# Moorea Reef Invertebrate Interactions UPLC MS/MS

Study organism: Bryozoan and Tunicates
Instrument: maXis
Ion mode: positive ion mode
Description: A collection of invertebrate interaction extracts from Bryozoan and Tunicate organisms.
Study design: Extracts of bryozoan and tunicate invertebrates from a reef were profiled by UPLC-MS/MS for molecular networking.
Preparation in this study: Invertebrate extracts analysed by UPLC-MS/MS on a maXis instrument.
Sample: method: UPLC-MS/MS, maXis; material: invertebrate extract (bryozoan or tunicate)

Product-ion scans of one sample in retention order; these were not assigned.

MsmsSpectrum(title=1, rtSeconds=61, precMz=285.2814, mass_to_charge=[121.098,138.072,138.962,144.959,146.060,147.065,150.907,159.067,162.922,168.921,174.047,180.934,186.932,197.009,204.878,207.878,215.880,216.936,217.074,222.909,232.865,233.898,244.939,246.898,250.921,256.898,258.942,273.904], rel=[0.196,0.256,0.220,0.196,0.202,0.310,0.292,1.000,0.238,0.238,0.268,0.232,0.214,0.214,0.303,0.208,0.310,0.226,0.280,0.208,0.220,0.333,0.262,0.268,0.185,0.298,0.190,0.292])

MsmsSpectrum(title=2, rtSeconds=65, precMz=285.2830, mass_to_charge=[120.962,121.098,130.066,142.017,145.141,146.063,159.067,168.924,174.052,176.069,176.124,177.075,178.914,189.114,190.940,191.937,205.776,207.896,209.879,226.909,230.966,232.898,238.950,242.942,244.933,245.899,254.926,262.933], rel=[0.489,0.578,0.645,0.522,0.367,0.256,1.000,0.322,0.355,0.678,0.411,0.556,0.533,0.322,0.378,0.567,0.056,0.567,0.589,0.300,0.333,0.333,0.544,0.433,0.355,0.489,0.444,0.678])

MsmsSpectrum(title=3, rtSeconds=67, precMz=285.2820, mass_to_charge=[111.989,146.060,152.952,159.068,160.068,172.077,174.052,176.070,187.009,187.910,195.911,198.935,208.909,209.876,210.896,216.942,222.903,233.898,238.891,240.897,250.905,251.905,256.911,264.910,268.913,269.909,271.995], rel=[0.380,0.370,0.241,1.000,0.269,0.241,0.537,0.380,0.370,0.306,0.157,0.139,0.306,0.287,0.333,0.306,0.306,0.352,0.213,0.204,0.306,0.157,0.296,0.370,0.231,0.407,0.454])

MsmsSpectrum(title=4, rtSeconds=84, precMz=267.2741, mass_to_charge=[104.053,116.928,134.942,145.892,170.967,172.887,176.945,177.038,182.989,198.913,200.946,203.957,210.987,212.910,218.953,230.927,234.953,241.914,253.309], rel=[0.049,0.510,0.392,0.157,0.177,0.304,0.451,0.245,0.255,0.402,0.500,0.343,0.441,0.265,1.000,0.461,0.480,0.598,0.127])

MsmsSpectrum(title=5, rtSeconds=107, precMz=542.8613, mass_to_charge=[114.085,186.056,189.044,261.044,341.233,348.862,359.854,359.881,368.875,369.318,382.319,389.870,391.163,392.817,410.849,414.364,414.830,428.852,429.855,442.796,444.824,445.819,451.295,455.942,462.305,469.823,505.303,530.894], rel=[0.435,0.283,0.391,0.565,0.402,0.467,0.554,0.467,0.337,0.576,0.446,0.446,0.380,0.413,0.304,0.620,0.424,0.457,1.000,0.424,0.391,0.391,0.359,0.402,0.402,0.435,0.446,0.359])

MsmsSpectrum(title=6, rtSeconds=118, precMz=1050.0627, mass_to_charge=[129.054,160.066,247.924,737.657,840.062,888.579,905.622,944.006,998.987,1016.616], rel=[1.000,0.048,0.181,0.390,0.400,0.209,0.314,0.209,0.209,0.333])

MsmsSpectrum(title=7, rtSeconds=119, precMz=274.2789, mass_to_charge=[127.886,134.940,152.952,162.934,165.900,176.935,180.950,183.934,188.967,190.940,198.928,198.957,199.935,203.909,212.942,213.061,216.942,228.948,230.930,234.955,235.943,236.898,239.950,248.939,252.970,254.240,256.169,269.926], rel=[0.369,0.408,0.320,0.505,0.456,0.311,0.281,0.495,0.466,0.340,0.874,0.379,0.379,0.447,0.146,0.165,1.000,0.330,0.495,0.456,0.311,0.340,0.262,0.369,0.553,0.184,0.398,0.117])

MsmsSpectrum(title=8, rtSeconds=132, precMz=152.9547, mass_to_charge=[115.964,134.942,136.948,138.943,142.929], rel=[0.083,1.000,0.427,0.125,0.521])

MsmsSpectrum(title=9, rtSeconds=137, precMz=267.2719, mass_to_charge=[104.057,151.000,152.954,162.004,162.944,194.910,198.926,200.926,209.957,216.933,219.089,230.926,234.953,235.945,239.926,244.933,248.940,252.963,255.965], rel=[0.579,0.256,0.289,0.446,0.256,0.215,0.339,0.504,0.504,0.438,0.091,0.248,1.000,0.397,0.496,0.388,0.289,0.157,0.314])

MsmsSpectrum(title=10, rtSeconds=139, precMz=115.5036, mass_to_charge=[46.914], rel=[1.000])

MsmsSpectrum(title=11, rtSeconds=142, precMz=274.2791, mass_to_charge=[97.986,107.092,116.844,123.116,130.997,134.940,136.853,138.950,158.923,162.176,170.963,172.957,176.969,188.912,194.907,198.928,198.963,202.955,212.916,216.881,216.940,234.952,239.926,248.938], rel=[0.351,0.382,0.260,0.290,0.313,0.527,0.321,0.267,0.359,0.038,0.435,0.229,0.252,0.046,0.481,0.389,0.305,0.359,0.695,0.305,0.389,1.000,0.328,0.229])

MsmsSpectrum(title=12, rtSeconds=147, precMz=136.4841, mass_to_charge=[88.912,89.986,96.131,97.961,97.991,101.986,134.942], rel=[0.500,0.176,0.311,0.622,0.365,0.514,1.000])

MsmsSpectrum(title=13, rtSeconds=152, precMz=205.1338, mass_to_charge=[111.960,132.901,134.975,138.961,140.978,143.164,148.945,152.955,156.974,158.975,161.956,164.921,167.949,174.990,176.983,178.933,182.089,184.964], rel=[0.516,0.365,0.419,0.365,0.290,0.280,0.140,0.591,1.000,0.441,0.505,0.742,0.323,0.591,0.398,0.430,0.108,0.484])

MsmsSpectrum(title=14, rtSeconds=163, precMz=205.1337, mass_to_charge=[82.938,90.073,97.988,115.971,116.930,118.945,120.955,120.980,138.965,138.985,146.968,148.070,156.971,157.018,174.983,184.966], rel=[0.354,0.309,0.482,0.609,0.336,0.354,0.300,0.264,0.800,0.427,0.409,0.309,0.109,0.364,1.000,0.364])

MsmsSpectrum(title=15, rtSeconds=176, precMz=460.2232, mass_to_charge=[104.126,120.080,129.065,129.158,135.051,191.120,219.113,241.098,252.189,270.109,276.141,286.170,288.076,310.910,318.191,326.170,342.674,343.013,345.889,352.874,362.864,364.347,382.911,391.879,398.216,425.511,429.846,430.688], rel=[0.225,1.000,0.305,0.267,0.251,0.824,0.524,0.251,0.364,0.342,0.235,0.342,0.251,0.251,0.267,0.230,0.262,0.283,0.321,0.257,0.289,0.230,0.246,0.257,0.241,0.300,0.262,0.283])

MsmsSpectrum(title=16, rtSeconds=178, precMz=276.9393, mass_to_charge=[134.947,141.099,149.059,156.973,158.963,170.959,174.074,180.944,183.935,193.118,194.913,198.956,204.870,208.074,212.043,213.901,217.943,225.023,225.925,234.952,235.959,252.999,258.930,260.119,261.121,268.898,274.291,275.275], rel=[0.299,0.299,0.336,0.307,0.321,0.401,0.336,0.643,0.328,0.380,0.358,0.299,0.365,0.336,0.292,0.394,0.365,0.394,0.307,0.416,0.299,0.307,0.321,0.299,0.358,0.314,0.394,1.000])

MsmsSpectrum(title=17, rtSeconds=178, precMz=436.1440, mass_to_charge=[120.083,161.089,173.096,187.085,199.179,203.106,221.090,253.160,257.783,282.146,295.196,301.085,309.926,316.841,325.689,333.009,337.919,338.911,347.359,365.091,373.715,375.078,377.211,384.875,390.861,396.856,401.115,412.859], rel=[0.717,0.717,1.000,0.850,0.800,0.884,0.733,0.850,0.700,0.800,0.717,0.667,0.733,0.733,0.934,0.667,0.700,0.750,0.717,0.834,0.784,0.750,0.717,0.667,0.683,0.867,0.700,0.967])

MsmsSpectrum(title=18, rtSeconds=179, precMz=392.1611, mass_to_charge=[59.086,122.035,135.002,143.083,181.025,191.799,193.066,194.056,209.102,212.043,234.090,236.026,252.089,256.899,273.135,275.863,278.084,307.072,318.393,326.138,327.180,328.322,329.328,336.871,358.204,358.889,372.893,389.100], rel=[0.600,0.633,0.800,0.767,0.800,0.783,0.850,0.733,0.800,0.767,1.000,0.833,0.750,0.833,0.617,0.883,0.617,0.683,1.000,0.967,0.583,0.633,0.700,0.600,0.667,0.600,0.683,0.583])

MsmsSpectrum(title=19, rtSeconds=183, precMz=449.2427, mass_to_charge=[120.081,135.035,169.134,203.100,204.110,215.136,219.147,224.835,229.132,265.912,289.882,304.928,312.842,319.882,327.158,334.153,341.111,341.218,341.868,356.110,360.050,377.400,391.261,403.260,411.833,414.854,433.329,447.151], rel=[0.330,0.422,0.339,0.523,0.395,0.339,0.596,0.422,0.504,0.376,0.385,0.431,0.367,0.422,0.422,0.339,0.504,0.422,0.431,0.367,0.404,0.587,0.367,0.339,0.523,1.000,0.468,0.358])

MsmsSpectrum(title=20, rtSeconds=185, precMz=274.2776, mass_to_charge=[116.937,130.997,134.942,140.915,146.061,152.962,159.940,161.008,170.960,175.934,176.943,183.908,189.939,195.914,198.930,203.021,209.908,216.957,217.941,220.263,230.181,230.930,234.948,235.949,236.947,242.013,246.930,250.946], rel=[0.194,0.272,0.272,0.188,0.267,0.241,0.220,0.230,0.131,0.236,0.288,0.398,0.278,0.356,0.178,0.251,0.366,0.167,0.314,0.178,0.241,0.236,1.000,0.272,0.136,0.167,0.157,0.178])

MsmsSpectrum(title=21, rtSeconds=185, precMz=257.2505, mass_to_charge=[101.992,106.948,120.954,138.976,158.925,162.978,164.023,165.901,166.899,179.988,181.110,184.969,194.988,198.915,199.053,199.922,200.923,201.927,212.919,213.930,216.929,218.937,234.936,235.935,236.945,238.892,252.959,254.973], rel=[0.281,0.230,0.374,0.317,0.259,0.237,0.201,0.345,0.396,0.216,0.295,0.374,0.374,0.468,0.309,0.396,0.353,0.388,0.338,0.317,0.446,0.273,0.604,0.237,1.000,0.317,0.554,0.230])

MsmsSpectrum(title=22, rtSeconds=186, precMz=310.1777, mass_to_charge=[117.995,136.046,191.937,195.071,200.887,204.935,209.050,215.054,217.939,235.962,237.927,239.076,240.925,240.947,242.889,255.246,258.815,258.897,260.934,270.917,271.919,276.908,277.915,278.900,278.997,291.825,294.916,297.891], rel=[0.389,0.336,0.398,0.301,0.345,0.310,0.319,0.372,0.381,0.496,0.513,0.451,0.265,0.425,0.407,0.354,0.372,0.823,0.354,0.327,0.363,1.000,0.381,0.301,0.319,0.354,0.965,0.363])

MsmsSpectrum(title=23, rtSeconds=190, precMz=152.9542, mass_to_charge=[116.937,134.945,152.954], rel=[0.426,0.481,1.000])

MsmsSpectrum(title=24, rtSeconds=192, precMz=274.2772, mass_to_charge=[125.984,134.061,134.940,136.058,140.917,160.908,161.079,165.921,171.015,177.023,182.938,187.124,188.973,191.945,196.915,198.931,198.961,199.935,203.929,209.972,212.920,216.943,216.972,234.949,235.972,252.964,256.262,261.912], rel=[0.495,0.421,0.477,0.411,0.448,0.458,0.495,0.430,0.458,0.402,0.411,0.542,0.486,0.411,0.393,1.000,0.439,0.402,0.421,0.477,0.411,0.411,0.514,0.701,0.402,0.691,0.411,0.448])

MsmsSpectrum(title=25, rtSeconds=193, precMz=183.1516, mass_to_charge=[88.956,97.961,97.993,106.960,107.960,115.969,115.982,116.091,116.928,118.945,123.954,124.974,133.980,134.975,137.998,138.967,139.838,141.956,142.984,145.962,152.950,156.971,156.991,166.961,169.895,173.992,174.983,176.975], rel=[0.280,0.312,0.644,0.567,0.299,0.542,0.344,0.166,0.535,0.268,0.204,0.707,0.981,0.274,0.382,0.338,0.178,0.236,1.000,0.388,0.255,0.185,0.191,0.338,0.293,0.261,0.261,0.255])

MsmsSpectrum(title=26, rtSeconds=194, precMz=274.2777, mass_to_charge=[93.042,101.950,102.096,104.952,116.930,134.941,138.962,148.034,149.013,150.910,152.955,154.066,176.064,182.906,185.110,198.945,198.951,200.949,212.014,216.942,218.934,233.920,234.947,235.947,248.939,252.961,256.265,262.908], rel=[0.295,0.341,0.326,0.265,0.311,0.561,0.348,0.341,0.318,0.341,0.318,0.341,0.311,0.311,0.258,0.341,0.409,0.273,0.364,0.394,0.318,0.333,1.000,0.295,0.689,0.348,0.326,0.295])

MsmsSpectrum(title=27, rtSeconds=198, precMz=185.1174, mass_to_charge=[67.941,69.971,88.952,89.947,97.965,98.968,106.967,115.966,116.928,118.930,120.950,122.966,124.973,132.960,133.979,134.939,134.945,134.975,135.945,138.959,142.984,143.057,143.095,151.985,152.951,156.973,172.965,176.893], rel=[0.387,0.282,0.324,0.253,0.331,0.289,0.437,0.761,0.331,0.275,0.268,0.289,0.641,0.338,0.514,0.324,0.253,0.359,0.282,0.268,1.000,0.373,0.401,0.479,0.296,0.268,0.296,0.317])

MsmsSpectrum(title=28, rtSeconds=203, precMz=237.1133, mass_to_charge=[97.992,104.982,122.964,131.088,143.996,157.165,161.056,162.917,164.931,167.912,168.919,183.918,185.931,186.935,192.069,193.948,198.217,198.936,199.929,200.926,206.933,208.922,211.910,212.266,216.925,218.931,234.940], rel=[0.336,0.418,0.427,0.391,0.455,0.273,0.354,0.455,0.536,0.446,0.555,0.391,0.309,0.382,0.318,0.627,0.218,0.482,0.373,0.373,0.227,1.000,0.245,0.155,0.364,0.700,0.782])

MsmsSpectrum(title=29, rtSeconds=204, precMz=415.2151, mass_to_charge=[135.136,179.980,189.008,199.100,219.097,220.103,221.105,237.107,244.862,252.123,275.869,302.878,303.058,305.897,308.131,310.829,319.896,319.945,320.888,330.385,331.181,336.385,339.845,343.381,350.859,358.903,366.871,374.349], rel=[0.112,0.099,0.101,0.101,1.000,0.239,0.126,0.181,0.110,0.099,0.108,0.124,0.103,0.103,0.108,0.099,0.133,0.101,0.126,0.115,0.108,0.099,0.124,0.101,0.119,0.158,0.124,0.112])

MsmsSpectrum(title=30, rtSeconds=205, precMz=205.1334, mass_to_charge=[104.969,105.074,118.004,120.949,122.970,128.954,129.103,130.975,133.066,138.963,139.962,143.000,146.915,154.049,156.970,157.050,164.979,166.956,169.898,170.962,173.028,174.977,183.035,184.969,186.096,192.185,199.938], rel=[0.491,0.377,0.281,0.298,0.404,0.447,0.105,0.324,0.316,1.000,0.298,0.237,0.447,0.368,0.316,0.342,0.500,0.342,0.219,0.404,0.395,0.079,0.281,0.105,0.360,0.456,0.307])

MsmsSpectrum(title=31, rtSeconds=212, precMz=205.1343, mass_to_charge=[70.963,103.051,104.956,120.956,124.974,125.050,134.981,136.019,138.961,138.997,144.077,146.971,155.035,156.972,159.071,163.148,171.975,174.034,174.984,175.022,175.968,176.988,182.981,185.072,185.974,193.962,194.034,200.036], rel=[0.298,0.192,0.206,0.411,0.291,0.454,0.447,0.390,1.000,0.376,0.333,0.369,0.312,0.582,0.277,0.255,0.270,0.362,0.518,0.326,0.298,0.270,0.262,0.206,0.312,0.333,0.106,0.170])

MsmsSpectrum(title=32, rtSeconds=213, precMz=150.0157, mass_to_charge=[106.063,110.975,116.931,119.065,120.076,134.096,134.941,136.974], rel=[0.438,0.448,0.844,0.417,0.333,0.271,1.000,0.458])

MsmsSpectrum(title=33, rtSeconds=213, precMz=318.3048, mass_to_charge=[102.090,130.064,152.009,155.028,162.940,178.125,179.039,186.001,205.130,212.234,213.043,214.913,224.927,225.169,225.898,233.014,238.247,250.915,253.078,256.258,257.272,258.914,277.905,278.911,280.914,284.066,291.900,318.308], rel=[0.532,0.362,0.532,0.468,0.426,1.000,0.436,0.447,0.489,0.330,0.468,0.394,0.660,0.436,0.649,0.394,0.340,0.394,0.670,0.713,0.394,0.458,0.479,0.585,0.617,0.394,0.532,0.340])

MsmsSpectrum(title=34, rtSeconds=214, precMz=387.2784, mass_to_charge=[87.887,110.870,125.943,154.941,160.093,178.121,185.069,205.131,206.127,206.131,207.136,212.095,224.140,225.052,231.946,250.908,282.797,284.888,292.355,305.835,308.841,313.331,317.932,336.943,346.914,353.162,364.901,382.934], rel=[0.167,0.135,0.120,0.146,0.172,0.327,0.117,1.000,0.152,0.096,0.117,0.102,0.105,0.102,0.114,0.108,0.117,0.102,0.205,0.123,0.123,0.135,0.120,0.105,0.102,0.120,0.132,0.102])

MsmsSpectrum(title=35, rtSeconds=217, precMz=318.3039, mass_to_charge=[102.092,116.962,132.099,140.957,145.103,160.927,180.947,182.040,189.032,194.913,212.872,212.927,213.035,222.138,230.924,234.897,238.112,243.057,248.934,256.269,261.870,268.037,269.932,274.916,284.905,293.912,299.899,312.912], rel=[0.487,0.287,0.409,0.478,0.383,0.409,0.270,0.383,0.400,0.417,0.469,0.461,0.356,0.487,0.270,0.365,0.261,0.400,0.278,1.000,0.330,0.304,0.652,0.669,0.356,0.443,0.322,0.287])

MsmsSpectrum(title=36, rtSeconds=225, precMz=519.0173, mass_to_charge=[129.099,200.137,286.118,313.180,354.183,354.831,361.085,368.874,387.822,399.872,404.988,405.877,412.794,420.822,424.481,435.331,442.959,445.386,447.828,449.070,456.857,460.830,461.906,469.077,476.828,498.516,507.499,511.019], rel=[0.246,0.316,0.272,0.290,0.281,0.412,0.281,0.290,0.316,0.430,0.518,0.254,0.307,0.290,0.421,0.438,0.438,0.324,0.263,0.324,0.412,0.272,0.333,0.360,0.246,0.535,1.000,0.386])

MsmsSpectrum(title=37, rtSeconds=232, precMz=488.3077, mass_to_charge=[126.095,144.077,203.122,235.952,242.929,294.092,345.130,350.847,350.862,350.881,351.875,365.854,368.885,370.878,372.074,372.927,373.868,383.459,392.847,393.123,395.113,410.836,424.891,428.852,446.850,448.861,449.850,465.885], rel=[0.710,0.839,0.500,0.629,0.597,0.661,0.661,0.548,0.484,0.952,0.532,0.823,0.468,0.565,0.484,0.806,0.887,0.613,0.484,0.742,0.484,0.516,0.790,1.000,0.952,0.468,0.887,0.516])

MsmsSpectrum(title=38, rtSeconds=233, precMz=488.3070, mass_to_charge=[116.069,120.056,207.090,260.908,277.152,281.921,283.118,299.895,305.094,313.834,321.912,332.112,332.859,340.394,345.178,352.888,368.877,371.809,393.849,398.854,408.448,410.842,414.848,428.860,439.115,447.860,470.313,486.114], rel=[0.700,0.617,0.733,0.567,0.667,0.966,0.617,0.867,0.783,0.750,0.717,0.834,0.633,0.867,0.933,0.700,0.966,1.000,0.650,0.534,0.534,0.717,0.834,0.617,0.750,1.000,0.650,0.583])

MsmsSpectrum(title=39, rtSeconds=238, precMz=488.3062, mass_to_charge=[120.083,196.973,233.928,242.130,247.790,270.190,303.131,328.916,332.870,336.907,354.359,360.862,362.261,371.036,380.803,384.976,391.119,396.883,398.839,399.014,405.023,413.269,413.284,417.848,428.859,430.848,448.872,452.279], rel=[0.511,0.478,0.489,0.511,0.522,0.433,0.500,0.411,0.456,0.500,0.544,0.678,0.422,0.578,0.456,0.567,0.478,0.433,0.422,0.467,0.500,0.478,0.667,0.444,1.000,0.422,0.467,0.500])

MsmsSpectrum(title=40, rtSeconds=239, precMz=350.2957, mass_to_charge=[132.103,133.105,144.098,146.119,156.173,175.939,176.126,177.009,182.190,190.144,208.010,224.888,229.065,238.987,244.225,244.273,246.801,252.989,259.862,263.120,276.725,288.252,289.263,289.289,300.891,304.212,311.874,317.942], rel=[0.352,0.139,0.112,0.175,0.130,0.124,0.121,0.148,0.130,0.343,0.130,0.148,0.118,0.154,1.000,0.157,0.115,0.115,0.118,0.115,0.166,0.787,0.189,0.121,0.133,0.133,0.121,0.118])

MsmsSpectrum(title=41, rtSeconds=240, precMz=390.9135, mass_to_charge=[134.042,149.024,151.069,178.053,231.096,242.911,277.139,278.157,284.297,294.887,295.239,298.918,299.978,303.114,310.829,324.071,327.921,332.221,334.876,351.929,360.016,363.033,370.197,372.182,374.896,384.897,389.179,389.250], rel=[0.544,0.750,0.446,0.429,0.313,0.402,0.304,0.473,0.357,0.313,0.437,0.357,0.518,0.321,0.411,0.313,0.446,0.393,0.304,0.375,0.304,0.437,0.313,0.366,0.304,0.294,0.437,1.000])

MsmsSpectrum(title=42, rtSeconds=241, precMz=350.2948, mass_to_charge=[110.061,125.878,132.103,133.081,133.102,146.111,147.122,162.802,176.139,212.927,215.042,244.227,245.222,245.244,250.930,253.894,259.124,260.888,269.922,272.904,275.849,289.244,290.901,294.901,298.879,302.110,302.913,332.859], rel=[0.476,0.317,0.548,0.310,0.349,0.317,0.365,0.476,0.317,0.389,0.381,1.000,0.302,0.595,0.333,0.302,0.325,0.325,0.349,0.310,0.357,0.413,0.500,0.357,0.310,0.389,0.444,0.381])

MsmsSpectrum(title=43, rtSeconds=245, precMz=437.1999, mass_to_charge=[133.086,159.008,184.080,202.098,233.082,260.918,265.179,275.945,280.157,288.251,302.885,303.144,304.122,313.215,336.922,342.845,350.874,357.890,358.071,359.246,360.862,378.826,378.873,391.107,410.030,410.852,420.234,435.260], rel=[0.585,0.557,0.857,0.714,0.643,0.585,0.643,0.743,0.514,0.628,0.728,0.657,1.000,0.714,0.685,0.542,0.514,0.757,0.485,0.643,0.685,0.514,0.671,0.500,0.528,0.685,0.728,0.657])

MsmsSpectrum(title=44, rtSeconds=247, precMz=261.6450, mass_to_charge=[102.052,111.086,128.122,143.996,154.986,164.005,176.874,178.951,178.989,179.090,189.131,195.920,198.943,200.923,210.926,216.942,218.933,219.130,226.933,231.934,236.944,237.940,237.961,242.251,245.927,248.949,252.970,254.945], rel=[0.581,0.462,0.613,0.527,0.387,0.452,0.462,0.484,0.441,0.570,0.527,0.387,0.441,0.376,0.376,0.452,0.430,0.387,0.344,0.452,0.667,0.398,0.376,0.387,0.441,0.387,0.462,1.000])

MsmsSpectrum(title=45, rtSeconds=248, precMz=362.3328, mass_to_charge=[114.096,132.102,147.118,160.832,212.234,212.920,215.883,231.126,236.873,238.250,240.913,244.862,256.263,260.934,272.094,280.881,292.954,298.970,299.916,300.294,305.877,312.912,322.384,323.403,334.826,337.342,344.876,362.328], rel=[0.310,0.297,0.345,0.386,0.297,0.379,0.283,0.365,0.365,0.393,0.352,0.365,0.324,0.290,0.331,0.283,0.352,0.386,0.386,1.000,0.324,0.290,0.283,0.372,0.283,0.455,0.365,0.510])

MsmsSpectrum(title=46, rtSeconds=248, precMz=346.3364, mass_to_charge=[73.084,97.001,122.035,159.111,179.055,196.151,210.955,216.837,222.939,232.971,234.946,239.092,244.803,252.913,261.185,267.104,273.891,284.291,287.867,294.919,300.888,305.727,313.877,319.199,324.914,344.248], rel=[0.419,0.271,0.264,0.326,0.209,0.116,0.364,0.047,0.264,0.295,0.333,0.186,0.194,0.209,0.248,0.256,0.395,1.000,0.287,0.318,0.217,0.155,0.264,0.271,0.240,0.209])

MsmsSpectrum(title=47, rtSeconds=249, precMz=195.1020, mass_to_charge=[99.005,103.011,103.960,115.994,116.932,120.949,134.942,135.044,135.940,136.934,138.962,145.017,147.988,148.933,156.967,158.973,163.040,170.957,170.978,174.830,174.975,176.984,192.972,193.118], rel=[0.121,0.260,0.400,0.333,0.267,0.127,0.624,0.309,0.315,0.333,1.000,0.242,0.345,0.321,0.812,0.048,0.230,0.224,0.267,0.249,0.467,0.188,0.218,0.103])

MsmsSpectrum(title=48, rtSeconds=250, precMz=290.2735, mass_to_charge=[102.090,129.074,132.058,133.052,148.918,152.955,158.843,158.923,162.973,170.913,174.904,184.212,192.947,197.035,212.919,226.212,228.229,229.939,230.924,234.946,237.918,238.886,242.254,246.130,260.941,261.921,274.210,275.051], rel=[0.359,0.344,0.367,0.375,0.305,0.305,0.305,0.344,0.328,0.344,0.336,0.305,0.336,0.406,0.328,0.305,1.000,0.445,0.406,0.312,0.352,0.430,0.367,0.383,0.359,0.375,0.336,0.383])

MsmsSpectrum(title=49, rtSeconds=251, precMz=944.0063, mass_to_charge=[173.025,265.267,469.141,612.755,651.039,733.131,738.694,770.667,790.712,792.178,794.604,808.671,812.658,817.598,824.797,850.771,890.625,910.356,939.779,944.001], rel=[0.481,0.039,0.047,0.147,0.271,0.147,0.093,0.078,0.287,0.326,0.349,0.147,0.248,0.240,0.202,0.395,0.240,0.078,0.132,1.000])

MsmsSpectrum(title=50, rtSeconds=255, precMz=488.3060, mass_to_charge=[177.006,213.154,235.150,269.919,288.920,296.253,339.918,341.074,342.788,348.880,370.886,371.154,392.824,393.890,408.855,410.844,411.837,413.263,414.266,427.285,428.847,430.857,431.856,435.099,451.222,452.245,463.528,470.296], rel=[0.489,0.447,0.638,0.383,0.394,0.522,0.426,0.394,0.553,0.543,0.351,0.468,0.415,0.489,0.372,0.351,0.383,1.000,0.606,0.362,0.479,0.351,0.394,0.372,0.426,0.468,0.532,0.479])

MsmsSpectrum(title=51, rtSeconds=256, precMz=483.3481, mass_to_charge=[157.118,227.137,228.142,233.062,242.199,250.150,262.169,276.941,278.213,287.091,291.900,296.245,300.878,309.225,319.250,329.190,346.917,347.169,358.214,360.871,386.855,392.785,406.169,412.280,413.286,414.275,419.338,447.196], rel=[0.375,0.309,0.224,0.362,0.230,0.322,0.335,0.322,0.224,0.296,0.329,0.257,0.217,0.217,0.270,0.283,0.329,0.388,0.237,0.349,0.382,0.316,0.230,1.000,0.533,0.250,0.316,0.290])
